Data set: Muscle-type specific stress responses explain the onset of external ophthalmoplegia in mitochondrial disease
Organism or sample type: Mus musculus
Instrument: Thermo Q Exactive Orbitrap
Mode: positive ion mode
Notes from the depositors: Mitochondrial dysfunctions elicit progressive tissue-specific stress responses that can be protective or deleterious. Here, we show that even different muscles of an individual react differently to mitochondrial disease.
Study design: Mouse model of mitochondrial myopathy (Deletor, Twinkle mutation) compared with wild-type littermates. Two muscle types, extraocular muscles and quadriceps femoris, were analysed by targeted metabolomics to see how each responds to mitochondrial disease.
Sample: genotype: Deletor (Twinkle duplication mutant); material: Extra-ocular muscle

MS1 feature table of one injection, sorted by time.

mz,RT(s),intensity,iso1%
82.053,1367,1.3e6,-
104.071,1367,1.3e6,-
114.066,1381,2.0e6,-
82.053,1381,1.6e6,-
104.071,1381,1.4e6,-
81.045,1385,5.8e5,-
82.053,1387,1.5e6,-
104.071,1392,1.3e6,-
114.066,1393,2.0e6,-
114.066,1405,2.0e6,-
104.071,1405,1.3e6,-
82.053,1408,1.7e6,-
114.066,1416,1.7e6,-
104.071,1416,1.1e6,-
74.098,1427,1.2e5,-
114.066,1432,1.7e6,-
104.071,1436,1.1e6,-
